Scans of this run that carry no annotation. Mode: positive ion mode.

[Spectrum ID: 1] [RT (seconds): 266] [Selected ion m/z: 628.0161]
70.0636 14
86.0944 39
118.0841 10
136.0727 100
137.0761 9
169.1307 36
181.0939 62
182.0963 8
183.1456 33
197.1247 26
211.1404 20
231.1660 43
258.1025 16
264.1293 13
275.0972 22
292.1238 95
293.1270 14
310.2068 9
342.2326 14
343.1551 9
404.1388 8
421.1640 47
422.1667 12
510.7947 10
511.2966 8
565.3004 7
593.2935 12
617.2834 12
//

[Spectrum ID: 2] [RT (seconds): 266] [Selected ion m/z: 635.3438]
70.0629 6
86.0957 10
110.0687 4
119.0483 4
120.0771 4
129.0983 6
136.0731 100
137.0759 10
147.0392 6
159.0876 6
167.0788 4
169.1293 15
181.0936 35
182.0952 6
183.1446 4
188.0667 5
197.1253 9
211.1399 4
230.1130 6
231.1665 6
241.0795 4
258.0689 6
258.1023 7
275.0975 11
292.1250 23
421.1648 6
554.2332 4
587.3292 5
//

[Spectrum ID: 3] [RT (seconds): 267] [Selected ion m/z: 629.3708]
70.0640 33
86.0948 35
110.0689 30
136.0729 45
181.0940 26
183.1456 100
184.1484 15
201.1196 21
211.1396 64
223.1505 15
229.1141 27
245.1819 25
251.1456 24
292.1237 28
342.2329 84
343.1543 50
343.2340 16
353.6923 16
365.1858 17
402.2185 16
444.7603 17
456.2375 16
458.7575 16
507.2833 33
507.7856 17
565.2993 42
593.2932 67
594.2941 23
//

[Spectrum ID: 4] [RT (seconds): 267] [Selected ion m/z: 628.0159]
70.0639 24
86.0945 24
110.0688 38
132.0988 13
136.0724 33
181.0934 17
183.1455 100
201.1194 22
211.1402 69
229.1138 28
245.1820 23
251.1458 24
292.1241 23
342.2323 82
343.1559 45
343.2372 15
353.6905 19
365.1890 18
402.2168 17
444.7610 18
456.2367 16
458.7596 15
507.2838 26
507.7854 18
565.2988 48
566.3004 14
593.2932 69
594.2951 24
//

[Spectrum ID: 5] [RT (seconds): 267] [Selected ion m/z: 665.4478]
70.0637 5
86.0946 5
183.1457 58
184.1485 6
211.1401 92
212.1439 12
245.1815 13
306.2124 6
308.1914 4
324.2226 16
325.2260 3
342.2326 100
343.2359 19
344.2390 3
421.2736 11
455.3161 10
506.3606 4
534.3548 6
552.3673 8
665.4471 53
//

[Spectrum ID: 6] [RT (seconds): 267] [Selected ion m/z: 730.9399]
70.0643 10
86.0935 12
129.0996 8
169.1299 100
170.1345 9
183.1446 11
197.1243 70
198.1273 9
211.1407 17
231.1659 20
310.2061 17
367.2274 11
441.3000 12
461.2597 8
461.7583 7
496.7949 8
510.7948 26
511.2962 19
559.3213 24
559.8220 18
560.3294 10
601.8679 8
615.8627 37
616.3619 23
616.8629 11
672.4008 21
672.9037 14
730.9390 32
//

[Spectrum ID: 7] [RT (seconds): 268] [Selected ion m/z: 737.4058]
70.0635 10
110.0691 10
171.0731 6
183.1460 59
184.1483 8
189.0836 14
211.1403 51
212.1432 7
217.0777 34
245.1819 19
251.1454 9
316.1452 11
342.2333 100
343.2358 22
445.1857 8
461.2790 8
461.7267 12
510.2521 10
559.2255 8
566.7928 11
567.2953 7
607.3100 7
615.3194 21
615.8207 18
616.3209 7
672.3076 10
672.3585 7
706.3738 7
//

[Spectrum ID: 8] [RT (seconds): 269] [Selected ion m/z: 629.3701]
70.0629 23
86.0946 32
110.0693 41
120.0779 13
129.1005 15
132.0978 13
136.0736 24
183.1450 100
184.1472 13
201.1198 21
211.1393 61
229.1145 32
244.0870 16
245.1831 22
251.1448 24
342.2327 76
343.1555 53
353.6929 19
365.1871 22
402.2160 26
444.7638 14
507.2832 33
507.7854 22
565.2994 44
566.3022 16
593.2925 81
594.2950 31
607.3122 15
//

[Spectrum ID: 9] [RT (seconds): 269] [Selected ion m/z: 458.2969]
70.0637 12
86.0947 16
110.0696 20
120.0788 8
132.0997 7
138.0633 6
166.0580 26
178.1297 4
180.0988 7
183.1458 18
211.1411 14
217.1417 4
223.1519 28
233.1366 7
234.1195 24
245.1821 5
251.1460 100
252.1481 13
261.1294 14
279.1411 8
324.2253 4
342.2294 4
346.2174 5
364.2279 70
365.2315 17
376.1899 46
377.1938 8
433.2864 5
//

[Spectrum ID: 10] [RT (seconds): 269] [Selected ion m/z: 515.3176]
70.0632 15
86.0942 26
110.0693 48
126.0194 11
132.0976 9
183.1454 32
200.1358 15
211.1401 13
223.1503 13
245.1807 11
251.1469 22
279.1410 9
330.1429 6
337.2472 8
342.2341 11
347.1743 39
348.1776 8
353.2379 8
365.1870 100
366.1919 21
374.2096 6
376.1901 8
393.2243 9
450.2759 9
461.2782 12
462.2535 13
478.2670 59
479.2711 26
//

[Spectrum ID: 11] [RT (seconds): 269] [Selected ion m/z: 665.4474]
70.0639 7
86.0946 11
120.0748 5
129.0991 11
136.0691 6
169.0920 4
183.1459 72
184.1476 10
197.1249 3
199.1389 6
211.1398 99
212.1436 11
245.1803 17
306.2126 8
308.1917 4
324.2218 14
325.2281 4
342.2327 100
343.2366 24
421.2741 11
422.2761 3
455.3113 9
456.3272 5
506.3625 5
534.3672 7
552.3666 5
648.3452 3
665.4498 52
//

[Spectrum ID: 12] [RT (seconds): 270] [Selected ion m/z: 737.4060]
70.0639 15
110.0690 13
183.1458 75
184.1488 9
189.0839 16
211.1405 63
212.1440 8
217.0781 42
245.1815 22
251.1462 12
316.1446 15
342.2330 100
343.2358 20
365.1871 8
405.1855 8
445.1863 9
461.2790 10
461.7271 13
494.2269 9
510.2526 9
559.2260 12
566.7935 11
567.2953 7
607.3086 9
615.3191 20
615.8198 14
672.3081 13
706.3757 7
//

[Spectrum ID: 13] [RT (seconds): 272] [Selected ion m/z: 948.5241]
136.0729 38
169.1300 22
181.0935 17
183.1451 19
197.1236 16
211.1391 16
231.1661 14
279.1287 52
292.1247 56
307.1232 58
310.2090 14
435.1809 29
436.1672 26
437.1696 11
441.3000 35
615.8639 22
616.8607 10
632.2837 16
730.9411 31
731.4397 20
731.9454 17
745.3607 16
802.3845 11
833.4439 14
833.9386 17
889.9757 16
890.4902 12
948.5236 100
//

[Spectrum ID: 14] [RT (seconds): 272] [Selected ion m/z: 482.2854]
95.0830 3
126.0193 16
129.1002 3
136.0728 3
141.0156 5
147.1134 3
149.1295 3
151.0723 100
152.0768 9
175.0712 8
177.0850 4
191.1034 21
201.1598 5
203.1023 4
208.0604 7
213.1595 3
215.1741 6
217.0827 6
271.1643 7
289.1751 17
290.1790 4
291.0821 4
321.2541 8
339.2626 15
340.2657 4
372.1854 6
464.2742 29
465.2776 10
//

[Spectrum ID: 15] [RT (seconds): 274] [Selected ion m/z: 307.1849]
123.0773 6
151.0721 100
152.0767 14
191.1044 16
192.1076 6
//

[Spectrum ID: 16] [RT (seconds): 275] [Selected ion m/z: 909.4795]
120.0788 6
136.0723 13
197.1249 8
217.1292 13
235.1394 14
245.1094 100
246.1116 12
263.1337 8
296.1925 10
308.1927 9
340.1568 9
342.1764 13
355.1546 6
391.2277 7
409.2371 8
455.2576 16
472.2843 8
537.2931 8
583.3149 37
584.3164 11
620.3283 6
638.3379 13
700.3469 6
756.8878 7
757.3906 6
827.4172 20
828.4164 9
888.4497 7
//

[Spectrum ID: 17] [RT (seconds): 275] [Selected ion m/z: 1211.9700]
245.1092 100
246.1124 13
296.1913 3
342.1760 7
355.1540 6
373.1646 7
427.2628 3
455.2577 12
456.2588 4
472.2856 5
555.3201 5
583.3137 45
584.3172 14
585.3207 4
638.3386 8
682.3812 3
827.4155 23
828.4175 10
829.4182 3
887.9518 6
888.4523 6
888.9556 3
933.5253 3
1032.5938 9
1033.5955 5
//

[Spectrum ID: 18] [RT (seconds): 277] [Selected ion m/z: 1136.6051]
147.0732 10
217.1287 4
245.1239 5
260.1559 9
296.1923 5
308.1915 3
340.1571 3
342.1745 11
427.2630 4
455.2568 14
456.2619 4
504.2722 6
601.3240 100
602.3264 34
603.3313 6
638.3404 9
700.3903 7
887.9504 5
888.4533 5
933.5256 3
1032.5919 9
1033.5941 5
//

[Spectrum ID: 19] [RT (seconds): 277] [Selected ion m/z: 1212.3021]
209.0884 4
245.1091 100
246.1122 13
259.1236 45
260.1292 7
296.1921 4
342.1778 9
355.1549 5
356.1422 4
373.1663 5
427.2616 5
455.2558 13
456.2649 5
472.2833 7
537.2937 4
555.3173 6
583.3134 61
584.3145 23
638.3411 8
682.3828 5
827.4133 19
828.4193 8
841.4301 4
887.9550 8
888.4485 6
933.5250 6
1032.5906 11
1033.5880 5
//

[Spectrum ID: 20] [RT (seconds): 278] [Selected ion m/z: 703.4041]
70.0637 24
86.0945 88
118.0836 12
136.0723 97
169.1302 30
181.0937 42
183.1456 26
197.1252 22
199.1773 88
211.1410 20
227.1719 100
228.1730 15
231.1662 82
232.1694 13
258.1039 34
292.1242 83
293.1254 16
310.2083 12
390.2332 25
405.2073 16
407.2575 12
421.1634 50
518.2846 19
519.2896 13
534.2458 17
647.3291 43
648.3320 17
683.3872 14
//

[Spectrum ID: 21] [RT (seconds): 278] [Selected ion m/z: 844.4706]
110.0692 5
183.1456 32
187.1405 93
188.1438 10
211.1402 40
212.1430 7
215.1352 49
216.1384 6
217.0789 6
245.1811 11
251.1449 6
316.1809 9
342.2330 100
343.2358 19
413.1967 6
431.2066 15
502.2765 5
512.2614 6
530.2749 6
552.3656 10
607.3108 6
673.8596 5
674.3597 5
722.3826 6
722.8810 5
778.9286 6
779.4244 7
844.4725 20
//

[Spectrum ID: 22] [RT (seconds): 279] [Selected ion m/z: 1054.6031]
136.0730 25
181.0945 8
199.1769 19
211.1395 9
227.1716 36
231.1663 10
258.1044 16
292.1244 38
390.2322 17
405.2057 10
407.2585 10
421.1646 31
441.3000 30
518.2889 25
534.2453 17
619.3348 12
647.3292 64
648.3308 21
730.9393 11
731.4401 8
843.4487 11
939.0211 13
939.5217 13
940.0218 8
956.5284 15
995.5625 11
996.0639 10
1054.6014 100
//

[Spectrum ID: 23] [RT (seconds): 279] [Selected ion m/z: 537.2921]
70.0652 10
84.0423 7
86.0949 33
101.0695 7
102.0519 8
110.0686 8
120.0793 7
129.0981 7
136.0724 100
137.0750 12
147.0416 10
169.1321 17
181.0946 28
199.1758 30
209.0905 7
227.1713 16
249.1518 8
292.1189 12
355.2573 17
421.1680 13
465.2423 8
483.2556 9
484.2392 7
501.7627 9
514.2606 7
522.7758 8
534.2110 10
535.2084 7
//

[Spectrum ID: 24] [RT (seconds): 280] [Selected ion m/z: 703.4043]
70.0638 17
86.0947 91
118.0827 15
136.0728 100
169.1307 18
181.0944 32
183.1457 30
197.1258 22
199.1765 74
200.1806 12
211.1394 21
227.1719 65
228.1743 14
230.1099 16
231.1664 83
258.1028 33
275.0991 12
292.1249 80
293.1255 13
390.2339 19
405.2140 18
407.2605 12
421.1646 39
518.2915 21
534.2453 14
647.3301 39
648.3336 13
683.3873 13
//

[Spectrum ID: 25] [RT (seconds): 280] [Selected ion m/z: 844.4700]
110.0679 7
159.0884 29
183.1463 28
187.1397 100
188.1433 11
211.1403 37
212.1433 7
215.1351 50
217.0769 7
245.1837 9
256.1394 25
284.1356 40
316.1819 9
335.1336 9
342.2325 82
343.2345 14
352.1563 15
383.2000 9
431.2040 13
432.2106 7
449.2108 83
450.2165 13
502.2784 8
530.2696 7
552.3635 9
607.3044 7
635.2916 10
844.4659 13
//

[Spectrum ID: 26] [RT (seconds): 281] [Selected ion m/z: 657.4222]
86.0942 9
130.0630 3
141.0989 4
159.0885 100
160.0919 10
187.0834 5
199.1765 15
227.1716 23
245.1812 5
255.1451 4
272.1713 43
273.1732 8
300.1652 25
301.1687 4
368.2280 5
413.2468 33
414.2460 9
431.2589 6
526.3274 7
//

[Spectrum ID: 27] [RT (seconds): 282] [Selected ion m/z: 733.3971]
86.0948 18
120.0781 17
129.1005 14
147.0453 12
164.0698 45
169.1308 19
197.1258 41
199.1071 38
227.0991 100
242.1481 10
263.1366 22
295.1828 10
296.1908 62
297.1944 17
326.1638 32
342.1758 28
367.2630 12
395.2605 31
425.2641 14
455.2562 27
472.2809 13
473.2864 11
489.2306 35
490.2380 12
492.3099 10
555.3181 12
583.3149 49
584.3074 14
//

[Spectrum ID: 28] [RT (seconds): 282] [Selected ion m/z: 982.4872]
120.0780 9
195.1100 7
212.1368 3
216.0925 4
217.0784 6
226.1144 9
235.1150 3
278.1479 5
295.1724 4
296.1564 9
323.1672 15
331.1543 19
345.1723 4
367.2265 6
377.2133 4
395.2274 7
428.2069 100
429.2089 21
430.2131 4
442.2227 25
443.2271 5
498.2652 3
526.2614 9
559.2264 4
575.2715 5
672.3132 4
673.3307 6
922.4424 7
//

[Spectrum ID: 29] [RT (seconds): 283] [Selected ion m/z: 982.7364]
70.0630 5
101.0698 4
120.0780 13
195.1096 5
211.1400 6
212.1352 4
216.0957 4
217.0790 5
226.1143 13
278.1470 7
296.1568 7
323.1649 19
331.1555 27
332.1590 5
345.1708 8
367.2299 7
395.2231 10
428.2064 100
429.2101 26
442.2229 43
443.2270 9
526.2609 7
575.2659 4
672.3138 4
673.3246 9
809.3546 4
922.4503 8
943.1365 5
//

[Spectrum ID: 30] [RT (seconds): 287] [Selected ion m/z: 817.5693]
159.1138 4
337.2473 11
355.2577 100
356.2610 27
357.2639 3
373.2680 62
374.2712 17
391.2774 3
//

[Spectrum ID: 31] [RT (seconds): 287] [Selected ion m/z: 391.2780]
95.0834 9
105.0676 10
107.0834 9
109.0988 11
119.0833 12
121.0983 13
131.0829 10
133.0982 21
135.1138 24
145.0984 18
147.1138 32
149.1292 14
159.1136 51
161.1290 31
173.1294 21
175.1455 10
177.1246 12
185.1291 12
193.1196 9
195.1347 13
199.1443 17
213.1602 16
227.1760 9
254.1990 12
337.2463 23
355.2574 100
356.2609 19
373.2672 10
//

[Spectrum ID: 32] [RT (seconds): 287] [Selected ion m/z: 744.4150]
86.0944 14
110.0677 15
146.1150 69
183.1458 93
184.1509 19
187.1046 10
189.0851 20
211.1390 78
212.1434 11
217.0800 48
251.1468 13
259.1977 36
316.1447 25
356.2495 100
357.2510 30
405.1864 14
445.1851 17
461.7287 20
494.2231 11
510.2516 18
559.2217 12
566.7950 20
567.2982 17
615.3187 35
615.8175 25
616.3180 11
672.3098 25
688.4056 10
//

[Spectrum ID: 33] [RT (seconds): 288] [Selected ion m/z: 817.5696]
159.1143 5
161.1284 3
337.2469 10
338.2497 3
355.2576 100
356.2610 28
357.2631 3
373.2679 57
374.2712 14
//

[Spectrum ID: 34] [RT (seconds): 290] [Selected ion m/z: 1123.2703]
147.0742 7
245.1250 5
260.1554 7
296.1910 5
308.1924 4
340.1557 10
342.1752 9
365.2131 4
395.2563 4
409.2370 4
427.2616 4
453.2361 5
455.2582 12
504.2709 6
601.3248 100
602.3268 34
603.3307 8
609.3282 4
638.3368 11
639.3438 4
700.3931 8
701.3958 4
867.9482 6
868.4535 6
871.4559 5
933.5265 5
1032.5929 17
1033.5962 10
//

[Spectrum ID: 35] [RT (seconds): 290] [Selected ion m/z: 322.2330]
122.0560 5
136.0708 6
179.1268 5
192.1350 3
262.2098 7
263.2153 3
290.2072 49
291.2109 7
304.2186 4
322.2323 100
//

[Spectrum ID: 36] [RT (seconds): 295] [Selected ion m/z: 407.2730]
107.0837 9
143.0837 10
145.0986 17
147.1147 18
157.0982 12
159.1127 13
161.1284 14
163.1091 9
185.1302 11
197.1286 18
199.1447 19
211.1425 12
213.1604 44
214.1618 8
225.1605 10
231.1716 12
243.1335 53
245.1481 16
271.1631 12
307.2380 49
308.2411 16
325.2452 12
335.2302 29
336.2361 8
353.2419 100
354.2455 22
371.2526 32
372.2534 9
//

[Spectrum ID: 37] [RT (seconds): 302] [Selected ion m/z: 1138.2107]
136.0727 67
256.1401 68
257.1445 15
284.1346 94
285.1382 23
322.1460 10
342.1752 12
345.1382 45
346.1441 9
419.1996 15
428.2048 11
442.2196 12
447.1952 47
448.1943 14
531.2130 11
569.2958 12
570.3195 10
628.2657 100
629.2692 48
651.3368 13
724.4368 18
852.4386 11
852.9438 10
889.4455 12
917.4330 10
933.9717 19
934.4666 24
934.9645 13
//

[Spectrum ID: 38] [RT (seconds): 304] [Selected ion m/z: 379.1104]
107.0472 10
141.0105 5
147.0427 6
153.0140 16
165.0146 100
183.0239 19
273.0711 20
285.0699 18
376.2798 5
//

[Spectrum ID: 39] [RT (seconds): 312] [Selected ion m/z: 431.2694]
105.0664 1
107.0837 1
133.0988 2
135.1128 1
145.0962 2
147.1143 3
159.1138 2
161.1282 2
185.1282 2
187.1448 1
199.1461 2
213.1593 3
215.1734 1
227.1762 2
245.1486 2
247.1640 2
254.1960 2
261.1810 2
337.2451 2
355.2573 28
356.2607 12
357.2625 3
373.2658 2
393.2051 3
411.2140 11
412.2179 5
429.2248 16
431.2696 100
//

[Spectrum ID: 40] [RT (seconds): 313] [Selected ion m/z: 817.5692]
337.2471 4
355.2578 100
356.2609 29
357.2640 4
373.2679 62
374.2712 17
//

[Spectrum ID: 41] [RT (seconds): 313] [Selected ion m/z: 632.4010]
245.1490 3
337.2470 4
355.2575 100
356.2611 27
357.2641 3
373.2665 14
374.2708 4
447.2341 17
448.2382 5
465.2452 47
466.2488 12
483.2545 10
//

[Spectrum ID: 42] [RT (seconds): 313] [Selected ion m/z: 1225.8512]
355.2577 55
356.2610 14
373.2680 100
374.2714 26
375.2738 3
391.2783 8
799.5587 9
800.5620 5
817.5693 29
818.5727 15
819.5757 4
//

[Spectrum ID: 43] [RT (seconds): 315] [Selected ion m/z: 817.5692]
337.2476 4
355.2578 100
356.2609 27
357.2643 3
373.2679 52
374.2713 15
//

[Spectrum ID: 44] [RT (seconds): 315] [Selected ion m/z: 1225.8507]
355.2576 59
356.2608 14
373.2678 100
374.2713 24
375.2735 4
391.2775 7
799.5581 6
817.5683 17
818.5721 9
//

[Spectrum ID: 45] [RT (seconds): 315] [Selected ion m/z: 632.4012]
213.1586 3
337.2518 4
355.2575 100
356.2614 27
357.2621 4
373.2675 11
374.2726 4
431.2673 3
447.2346 18
448.2369 4
465.2444 53
466.2478 14
483.2559 13
//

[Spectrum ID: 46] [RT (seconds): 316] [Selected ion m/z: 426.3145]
145.1004 10
147.1113 9
185.1298 7
199.1439 9
213.1590 10
215.1437 6
227.1769 9
245.1502 10
273.1817 7
319.2368 8
337.2485 8
353.2403 5
355.2574 100
356.2636 35
373.2707 9
411.2231 6
//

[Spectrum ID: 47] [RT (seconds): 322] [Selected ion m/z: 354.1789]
81.0686 21
93.0682 22
95.0833 31
105.0686 30
107.0832 45
109.0988 34
119.0830 42
121.0987 45
133.0990 74
135.1141 82
145.0972 19
147.1133 73
149.1292 42
159.1139 31
161.1295 100
163.1454 19
173.1298 16
175.1450 37
181.1187 18
187.1451 26
189.1596 25
195.1347 20
201.1603 30
203.1756 17
215.1757 43
221.1493 36
247.1657 22
275.1966 23
//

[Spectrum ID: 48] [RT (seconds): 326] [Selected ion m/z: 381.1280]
107.0471 92
108.0502 9
139.0362 26
163.0380 29
164.0406 4
165.0169 25
169.0447 5
181.0466 100
182.0469 7
193.0444 9
269.0755 5
287.0851 13
//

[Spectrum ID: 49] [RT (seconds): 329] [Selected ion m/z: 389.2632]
95.0835 12
105.0667 16
107.0828 11
119.0823 14
121.0989 16
131.0834 11
133.0984 37
135.1140 18
145.0992 24
147.1143 26
149.1302 14
157.0985 23
159.1139 66
161.1282 16
173.1294 28
177.1252 13
185.1290 11
195.1342 12
197.1302 11
199.1445 25
213.1599 16
229.1554 11
335.2329 23
337.2473 20
353.2419 41
355.2574 100
356.2616 12
373.2674 19
//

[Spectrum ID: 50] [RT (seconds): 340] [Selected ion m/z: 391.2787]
107.0832 9
119.0826 9
121.0985 9
131.0826 7
133.0984 13
135.1135 8
145.0981 59
146.1008 8
147.1136 17
149.1299 21
159.1133 14
161.1290 10
171.1135 7
185.1294 7
199.1454 26
201.1600 20
213.1593 18
215.1762 23
227.1389 7
227.1760 12
245.1489 8
309.2531 100
310.2563 20
319.2369 9
337.2476 24
355.2580 53
356.2610 12
373.2681 8
//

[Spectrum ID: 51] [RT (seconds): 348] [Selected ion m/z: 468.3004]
107.0838 5
119.0846 11
124.9986 8
184.0707 100
185.0738 7
407.1336 6
411.2195 14
447.2373 21
448.2347 8
//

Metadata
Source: Mus musculus
Mass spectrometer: impact
This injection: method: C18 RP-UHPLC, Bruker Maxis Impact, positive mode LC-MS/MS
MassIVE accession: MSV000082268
